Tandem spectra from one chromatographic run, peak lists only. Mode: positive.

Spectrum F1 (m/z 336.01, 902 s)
147.9807 8
180.1118 19
180.9931 15
206.9764 17
207.9529 24
216.1665 11
223.8987 17
229.9951 14
253.0680 8
261.2342 14
262.2294 8
266.8742 23
275.1129 16
277.1964 100
291.0472 9
303.3106 25
305.1415 71
306.1821 9
307.1382 20
308.1904 9
317.1625 52
318.0466 43

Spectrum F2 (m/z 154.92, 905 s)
121.8967 5
126.8832 44
136.0502 100
136.9652 4
138.0311 29

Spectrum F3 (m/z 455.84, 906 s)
201.1568 22
202.1012 11
261.1193 100
312.1102 17
326.1266 93
327.1184 18
328.1740 11
330.1401 73
331.1970 11
343.1454 15
344.0415 12
365.9770 10
371.1297 9
381.0152 9
387.2258 37
387.9601 14
395.2134 13
397.2032 9
409.0827 17
423.3074 15
437.2524 18
438.1630 24

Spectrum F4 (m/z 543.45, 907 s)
374.1837 40
396.2836 25
415.1547 33
430.2903 40
431.2386 29
440.1786 24
453.0205 28
470.1905 46
474.0802 55
475.0586 32
475.9886 25
482.0134 24
483.2050 62
484.2485 40
496.1327 29
497.0343 47
499.3039 28
511.1725 27
516.3363 100
524.1262 36
525.2079 70
526.3933 44

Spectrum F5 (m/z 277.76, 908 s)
123.0775 28
136.9218 35
147.9691 25
150.1300 84
151.0192 36
151.8730 19
163.0601 15
165.0418 67
189.9178 51
191.9701 21
200.9395 96
202.1844 100
203.0204 92
209.0307 83
214.0252 63
219.0787 69
231.1701 59
233.0697 83
234.1488 64
259.2490 77
260.2331 45
260.8674 31

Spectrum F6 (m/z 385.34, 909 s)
207.1535 5
254.9581 4
273.1180 15
287.2189 17
293.0946 5
317.2256 11
321.0604 61
322.0306 21
325.9712 9
338.9126 5
349.0554 100
350.1270 41
358.1808 5
366.1981 14
367.1133 28
368.0816 27

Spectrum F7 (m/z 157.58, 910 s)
88.1119 5
109.9879 22
110.9407 100
114.9850 24
125.0599 23
126.1703 10
128.9919 96
130.0608 57

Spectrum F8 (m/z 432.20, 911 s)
150.0714 10
180.9271 4
305.1692 8
306.1297 4
311.3481 7
326.3820 5
327.1567 13
359.1724 12
371.1443 5
373.1422 5
375.2167 6
387.2613 6
402.1659 10
403.1194 100
404.2028 17
405.2568 28
415.4014 4

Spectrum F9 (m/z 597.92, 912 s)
277.1452 29
278.0298 21
346.3951 15
408.0598 31
409.3225 23
435.2640 81
436.2668 27
453.4165 18
461.1820 16
472.0764 19
513.1812 26
528.8955 27
530.0004 28
534.0179 57
534.9415 16
539.0837 23
550.6181 21
551.4382 61
565.4583 20
579.5490 36
580.1511 100
581.1218 25

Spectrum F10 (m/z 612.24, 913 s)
305.0781 27
355.0762 51
356.2170 46
483.1600 26
498.9308 39
500.1514 39
521.1447 26
526.9003 53
527.9940 60
537.0858 32
538.0455 26
542.9055 67
544.0720 73
551.0786 29
551.9651 37
553.2082 54
564.9873 100
566.0685 64
567.1948 26
579.4066 53
593.4008 58
594.4311 47

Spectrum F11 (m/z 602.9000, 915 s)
305.2839 12
308.1734 9
352.1516 14
373.0977 11
384.2352 18
430.2277 19
438.2283 15
477.1818 31
482.1454 22
484.2802 19
498.2662 54
499.2993 13
512.2038 10
528.2010 92
529.2374 20
530.3674 31
531.2815 9
543.3511 30
544.4528 8
574.2880 100
575.3584 31
584.4371 11

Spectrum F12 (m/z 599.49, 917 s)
277.0201 15
278.0150 14
279.0563 49
348.1669 31
409.3359 18
410.2649 19
435.3792 35
436.3785 100
437.2688 17
472.3253 15
473.3049 20
510.3602 21
524.1954 14
538.2261 15
541.4851 14
552.2395 71
553.3351 17
555.2693 20
566.2690 24
567.2378 17
580.3608 36
581.2428 50

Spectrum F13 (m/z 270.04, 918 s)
81.0042 20
95.0420 7
97.0284 24
109.0326 48
110.0397 9
176.1096 9
186.9403 5
189.0417 16
200.9806 100
202.9645 60
211.1638 78
212.2702 55
223.2647 7
239.1607 16
243.3025 32
251.1027 21
254.1622 10
268.0555 7

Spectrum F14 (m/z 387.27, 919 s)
122.0135 7
191.0542 6
240.0100 21
254.2084 5
255.1837 6
287.0276 9
314.1924 6
315.1969 8
318.1118 7
321.0273 9
328.1464 5
329.3128 11
341.1738 5
343.2280 6
345.0182 7
351.0883 16
354.1344 5
355.1357 6
358.1479 100
359.2361 8
369.3302 25
370.1915 7

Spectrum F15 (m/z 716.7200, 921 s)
467.2877 9
578.9677 13
579.9250 11
590.4438 11
630.2429 9
631.0657 15
631.8734 17
643.4528 17
647.0217 31
647.9923 25
655.3736 13
656.2787 44
657.3961 100
668.9583 9
669.7719 17
670.8175 9
683.4118 20
684.4309 11
685.3312 18
697.5061 22
698.4585 11
699.3240 9

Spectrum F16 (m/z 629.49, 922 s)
481.2322 33
492.0534 43
501.1154 31
516.0248 37
528.0548 29
544.0015 66
544.9335 50
554.0750 34
559.9888 100
560.8693 44
568.4553 31
569.3451 67
570.2922 46
571.3481 87
582.0374 32
583.6852 31
585.3679 70
596.4490 45
597.4912 41
610.1425 69
610.8844 41
611.4960 77

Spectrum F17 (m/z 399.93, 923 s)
239.0307 21
286.8607 30
287.9715 34
296.2807 100
299.3556 30
311.3804 78
315.2274 44
325.2140 37
331.0940 90
332.0640 79
339.1682 20
340.2602 21
341.2057 73
342.1572 20
354.0566 21
355.2949 21
363.3234 29
367.1646 83
368.1862 46
372.2851 97
381.1520 53
382.1347 71

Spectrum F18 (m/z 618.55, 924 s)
492.9948 8
544.3248 8
549.0408 4
557.4889 16
558.3079 100
559.3170 40
560.3409 6
573.2748 4
575.4340 6
585.2019 4
590.0143 6
599.3791 12
600.3467 6

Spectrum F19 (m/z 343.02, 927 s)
196.9864 5
207.0933 18
229.9899 10
240.1817 12
258.9848 6
268.0987 9
269.1807 6
274.0371 5
274.8919 11
310.0188 100
311.1502 17
325.2445 6

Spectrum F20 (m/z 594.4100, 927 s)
430.0612 9
441.1346 9
446.1333 10
447.0933 12
456.9103 12
480.7786 14
509.1103 19
509.9164 13
518.2458 11
519.2062 69
520.2809 27
524.9352 36
525.9348 21
533.3862 18
535.3375 14
547.1335 22
548.1295 11
551.3496 10
561.1309 100
562.2190 38
575.3024 14
576.2445 16

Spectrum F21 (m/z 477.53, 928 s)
170.0819 10
305.3576 10
341.0307 8
352.0870 100
357.2190 6
359.1892 6
373.2596 17
387.2151 7
392.8899 8
403.1159 29
404.1750 7
405.3042 9
408.8121 20
415.3495 12
417.4630 8
419.3056 21
430.9007 15
433.3181 22
445.3595 15
449.2748 35
458.4542 9
459.3469 12

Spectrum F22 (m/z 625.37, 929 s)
261.1392 16
374.1252 100
375.1875 14
386.2663 32
453.0653 11
472.9614 11
487.7657 14
489.0465 13
498.2959 13
499.1462 65
500.1809 16
513.0947 13
540.0156 33
540.8556 22
555.9955 33
556.9406 36
565.3887 19
578.0454 23
578.9874 19
592.2819 19
606.2970 14
607.2902 14

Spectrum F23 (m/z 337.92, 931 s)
185.9492 16
186.9267 11
188.8350 9
191.1139 100
201.9877 74
202.9769 7
213.0762 10
234.9017 9
247.0050 78
249.0318 7
269.1287 11
269.9451 44
270.9785 48
277.1462 12
279.2468 30
293.2433 12
305.1308 10
309.3229 8
319.0573 17
320.1176 34
320.8980 23
322.1909 9

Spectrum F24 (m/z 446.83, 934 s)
164.1292 51
305.1366 65
310.9695 25
318.0804 19
319.1911 20
333.2472 23
349.1919 25
363.0383 25
371.9774 20
374.8653 30
378.2061 42
378.9987 79
397.1600 100
399.9843 20
411.2004 56
412.3084 24
414.2195 41
415.3934 24
418.3249 48
419.3578 37
429.2346 51
445.2646 21

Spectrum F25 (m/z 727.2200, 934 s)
373.1520 16
430.2068 11
433.1635 11
470.3674 7
477.2344 7
509.1521 12
555.4493 8
563.0702 15
602.3578 10
609.2597 8
623.2745 35
637.0375 7
642.1198 8
653.2006 47
655.5255 9
659.0651 8
666.4509 22
667.3608 15
694.3571 9
699.2378 100
700.3315 14
708.9874 8

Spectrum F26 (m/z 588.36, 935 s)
305.2577 100
440.1194 8
441.2900 9
446.3597 8
450.9400 11
451.9658 14
460.1017 9
461.0334 8
497.2151 10
503.1301 13
503.9814 22
513.1272 11
518.9603 22
519.9280 33
520.9625 8
527.1827 13
528.1833 9
529.4017 23
541.1246 19
542.1152 14
544.7148 8
570.4158 14

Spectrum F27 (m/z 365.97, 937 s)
126.0433 18
184.9818 22
196.8755 20
201.9155 33
203.0245 33
218.0980 10
218.9848 18
247.1825 10
262.1924 96
296.9126 14
297.8880 18
303.9807 23
305.0857 23
306.3344 9
307.2637 100
308.2959 11
319.0077 7
321.2567 10
323.1868 11
333.2456 9
347.1792 22
347.9495 22

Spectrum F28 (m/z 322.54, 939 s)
136.0009 17
180.8401 6
185.9709 100
202.0555 43
209.9378 24
232.1888 13
253.0790 8
253.9098 52
254.8808 8
259.7319 9
260.9925 6
262.9094 13
265.1700 6
276.0198 6
277.9021 7
278.7560 10
293.2617 6
294.1268 28
295.1021 6
303.3645 53
304.1606 33
305.2083 9

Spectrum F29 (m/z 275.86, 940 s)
149.9729 8
159.1582 7
163.0298 6
164.0709 7
164.9421 16
168.0797 7
173.0178 5
174.1616 9
179.0122 6
190.7741 74
200.0949 14
203.1211 29
203.8570 9
207.1116 100
208.1765 52
214.9254 51
218.9407 32
231.1310 16
243.1495 17
244.1945 7
247.2131 7
257.0112 14

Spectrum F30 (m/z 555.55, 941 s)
305.2082 9
402.1365 4
408.0759 8
409.0330 14
419.0280 6
430.1560 12
451.2447 12
452.3742 4
469.9049 5
470.9644 8
471.9310 6
483.2995 4
485.9305 7
486.9328 10
487.9416 10
495.1275 6
508.9372 10
509.9059 8
522.1412 7
523.1666 4
527.2073 100
528.2218 24

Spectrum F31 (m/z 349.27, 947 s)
165.9723 20
180.9652 15
186.0551 23
187.0031 10
200.9790 10
202.0631 100
203.0013 42
207.0266 8
216.1546 7
278.9473 12
287.9216 37
289.0474 15
291.2730 28
292.9795 8
305.2510 14
306.0731 12
316.1485 14
319.1124 7
321.2227 37
330.2762 14
331.2069 38
332.0579 12

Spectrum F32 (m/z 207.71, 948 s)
81.0286 9
81.9168 6
133.0364 8
135.1525 4
140.0572 30
147.0926 18
148.0419 13
149.8991 5
151.0127 5
165.2022 4
179.0484 100
190.0593 49
190.9035 9

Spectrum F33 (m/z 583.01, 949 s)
262.1054 28
263.2859 35
316.1562 32
343.2849 26
434.9908 35
436.0658 31
437.3615 46
452.4471 28
453.2824 61
459.5034 35
480.3104 45
508.0236 26
514.0500 39
522.2804 30
523.2374 44
533.2070 38
535.7492 50
536.5054 57
538.5739 48
550.3590 43
554.3550 100
564.2341 52

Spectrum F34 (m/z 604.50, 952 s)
306.3138 13
385.1948 12
431.1207 16
478.3261 16
483.3386 15
485.2584 13
498.2648 12
499.2471 53
513.3105 14
528.3044 23
529.2890 88
530.2673 12
531.2188 28
544.3040 30
545.3604 18
557.3566 14
560.2651 18
571.4815 13
574.4244 12
575.2351 100
576.3420 13
585.4741 32

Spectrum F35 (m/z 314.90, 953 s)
122.0290 12
150.8775 41
165.0432 38
169.9888 100
183.9450 15
186.9840 35
188.0248 12
190.1935 28
201.9307 77
218.9996 24
229.9909 16
233.1179 14
237.1763 14
238.8872 25
257.2754 24
270.1721 40
273.0618 39
275.2266 27
282.0216 15
283.8801 76
287.3094 12
294.1306 74

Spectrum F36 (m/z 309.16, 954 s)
137.0023 77
183.0743 14
190.0156 5
234.1581 8
236.2367 14
252.2956 7
262.1515 98
263.3271 8
279.0654 10
280.2073 100
281.1074 15
291.2103 7

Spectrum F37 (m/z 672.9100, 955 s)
389.1597 27
390.1815 22
489.3538 13
613.3290 100
614.3542 29

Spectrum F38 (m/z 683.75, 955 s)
445.1103 7
499.3896 11
512.5668 8
540.0247 8
595.3978 8
597.3692 9
598.6083 9
608.9326 10
614.3719 7
622.3570 7
623.3625 100
624.4756 31
625.4792 33
637.1907 11
639.1470 12
650.4361 24
651.3370 11
654.3038 11
655.4286 19
664.3530 15
665.3407 8
666.0370 9

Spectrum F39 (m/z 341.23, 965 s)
150.0246 24
169.9232 23
185.9476 88
187.8906 15
193.1055 61
194.0731 44
201.9341 17
203.9221 23
212.9701 19
214.0704 59
228.1765 25
230.0398 82
254.2111 24
271.9871 17
280.3199 29
281.1458 49
282.2047 19
310.3374 16
311.1840 37
322.0496 56
323.0219 100
324.0507 50

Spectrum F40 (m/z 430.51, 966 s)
305.1483 8
326.2086 13
358.2208 4
402.1492 100
403.1440 17

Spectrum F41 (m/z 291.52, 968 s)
121.1528 11
145.9506 9
159.0494 100
160.0194 11
164.0867 10
164.9717 28
166.1304 9
171.9109 9
174.8493 8
180.9761 23
190.0398 8
207.0325 36
218.8691 24
221.1674 9
223.8462 64
231.0097 8
232.0950 19
234.9189 22
247.1505 11
263.1546 16
273.1948 13
273.8866 46

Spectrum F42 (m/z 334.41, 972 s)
164.9474 22
170.0932 12
185.9503 73
186.9937 26
200.0880 11
201.2168 12
207.9988 32
214.1804 14
219.0788 13
228.0368 27
240.2481 13
261.1874 100
272.0699 15
275.2083 14
277.3225 11
289.2468 19
290.0660 12
301.2388 15
305.2802 32
315.2469 18
316.0510 37
317.1756 17

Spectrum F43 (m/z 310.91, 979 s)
120.0971 7
164.0746 12
165.0002 37
168.9442 10
169.9506 10
175.1501 11
181.1114 6
191.0337 34
199.9796 14
206.0622 6
212.9833 27
214.0019 100
228.0114 19
229.1357 7
242.0153 14
242.9614 6
251.0873 19
264.2404 20
265.3146 8
278.2690 12
292.1934 21
293.2243 16

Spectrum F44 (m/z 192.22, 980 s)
122.9303 7
172.9102 52
173.9850 100
174.9873 31

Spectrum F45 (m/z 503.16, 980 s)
356.0129 70
361.1281 50
373.0934 38
374.0585 39
375.0865 41
377.0828 65
390.0749 74
391.0150 89
405.1219 55
419.1540 36
433.9669 93
434.9976 100
443.2495 39
444.0892 34
445.4964 60
455.9033 35
456.9458 36
459.1993 82
460.2044 34
471.3604 38
484.1451 88
485.2008 96

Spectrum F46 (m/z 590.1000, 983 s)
398.8321 23
421.0543 17
453.0436 19
460.8808 16
477.0562 23
492.1418 18
493.1930 17
504.8381 74
505.7881 18
514.1154 27
514.9075 19
520.9771 100
522.0448 15
529.3092 56
530.3325 30
531.4528 63
544.1848 97
545.2886 35
546.5721 24
557.4086 18
571.1897 63
572.0820 39

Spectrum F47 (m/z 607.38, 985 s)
328.1041 39
329.1810 38
350.0370 50
447.9924 38
478.2828 39
479.0716 52
494.4712 86
495.2388 48
508.9593 44
521.9778 58
522.9816 82
532.1871 71
538.1732 73
538.9507 62
546.1137 45
547.2019 100
551.2536 94
560.3916 90
563.1718 71
575.5167 74
588.7317 80
589.4846 81

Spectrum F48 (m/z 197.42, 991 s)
82.9449 7
94.9859 7
97.1222 6
110.9424 27
112.9020 10
115.1243 10
123.0923 100
124.9734 14
139.0652 38
152.1448 61
153.0866 47
154.1358 25
155.0277 12
161.0762 13
165.0382 30
165.9920 8
169.8418 21
175.9040 9
178.1917 21
179.1946 96
180.0795 49
181.1133 75

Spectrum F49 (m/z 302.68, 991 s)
121.0917 27
166.1188 79
167.0954 94
186.8801 48
190.8761 38
198.7694 45
200.0730 25
201.1316 66
203.2571 34
217.2739 23
219.0363 24
228.0038 82
234.8448 29
242.9964 53
245.0750 57
257.1800 43
259.1524 64
267.1792 25
275.1441 52
284.1507 64
285.1783 100
287.9760 25

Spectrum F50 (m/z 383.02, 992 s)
191.0635 55
192.9933 20
214.1867 20
253.2629 23
254.0210 27
295.3014 18
298.0365 37
305.2037 27
314.0961 52
315.1587 22
321.1651 20
322.2564 20
323.0565 83
324.2267 100
325.3161 38
327.1590 94
339.0894 21
351.2399 29
364.2099 40
365.0693 27
366.1681 92
367.1768 27

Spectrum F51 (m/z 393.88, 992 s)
126.0900 13
181.0785 7
201.8441 12
230.0514 8
245.9836 17
256.9683 23
281.2028 19
282.1278 9
290.3061 88
291.3643 19
305.2294 8
325.1640 8
331.9140 30
333.1136 21
334.1248 11
335.3589 100
336.3574 22
349.2057 11
361.1667 18
362.3318 8
375.2487 28
376.2427 22

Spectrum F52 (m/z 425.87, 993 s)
334.1293 5
362.1036 29
363.1292 8
376.0715 13
377.0994 4
378.1977 17
379.1893 5
380.1457 13
381.2108 5
408.1035 100
409.0918 27

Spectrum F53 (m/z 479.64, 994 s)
331.9765 18
333.0759 100
360.2527 16
374.1729 22
391.4014 28
404.2082 47
405.1754 32
411.0284 19
417.1777 26
419.2121 77
420.2522 29
421.2978 45
433.2521 28
434.3338 15
435.3582 21
446.3162 27
447.3681 99
450.2393 31
451.2177 16
460.2764 38
461.3069 85
462.3425 29

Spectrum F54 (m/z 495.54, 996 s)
347.2142 14
348.0692 19
349.0936 13
382.1749 12
383.1053 19
384.2032 9
407.2454 9
422.0905 8
435.1382 20
436.1688 8
437.2571 10
439.2215 100
440.3833 26
450.2649 8
462.3784 18
463.3347 16
467.1599 9
476.3389 16
477.3017 24
480.3230 8
481.2387 19
482.2467 30

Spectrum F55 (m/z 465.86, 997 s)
338.3116 22
352.7698 18
355.2298 26
376.1490 20
377.2567 41
391.3075 20
397.1400 56
405.2951 34
406.1436 15
407.2737 55
409.2956 29
419.2695 24
421.4445 21
429.2636 16
433.3269 83
434.3967 15
435.3916 25
446.6889 41
447.4390 100
448.3135 15
452.3633 27
464.3419 60

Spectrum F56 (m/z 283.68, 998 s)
109.0860 6
126.0137 12
132.9377 9
154.0943 8
158.0866 100
159.0468 7
185.9128 18
186.7922 9
207.1551 17
209.1550 23
215.9766 42
225.2876 8
237.0785 49
238.1341 5
239.2459 9
251.1445 27
252.1907 8
253.2371 26
255.0478 18
256.1996 8
265.3091 16
266.2065 26

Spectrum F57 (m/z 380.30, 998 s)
201.9257 15
209.1344 15
215.9999 13
223.2088 18
232.0669 15
235.2092 15
277.1960 16
291.1794 22
299.2809 14
307.1060 15
312.0917 44
318.0464 20
319.2965 21
320.2231 37
321.2243 69
323.2559 34
335.2613 19
337.2985 28
347.2061 81
348.1696 21
361.2662 100
363.2168 16

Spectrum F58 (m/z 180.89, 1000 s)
102.9443 19
112.8709 45
120.8383 11
123.0494 100
135.9794 17
137.0251 12
139.0312 6
148.0289 34
149.0600 25

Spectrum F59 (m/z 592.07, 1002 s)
308.9836 35
445.1371 27
446.1797 34
454.8188 29
465.1532 28
491.0098 33
506.3262 36
506.9817 74
508.0083 52
518.1765 76
519.1570 29
522.8497 92
523.9473 92
531.3535 38
532.2989 28
533.3422 41
544.9538 60
546.0378 79
559.2635 35
560.2511 100
573.3361 60
575.1396 56

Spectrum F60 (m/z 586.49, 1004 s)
430.2584 62
439.1711 44
449.9522 49
458.2653 56
474.2024 64
497.1500 44
501.9360 80
517.2853 47
517.9087 69
525.5125 100
527.2609 75
528.2851 58
539.7592 85
540.9966 52
541.8565 72
543.2244 45
553.2146 87
554.2691 53
555.2225 91
567.3102 85
568.3049 80
569.4089 50

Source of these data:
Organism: Mus musculus
MS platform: LTQ FT
Sample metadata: material: trunk tissue section
Project: mouse embryo tissue section nanoDESI data dependent collection
MassIVE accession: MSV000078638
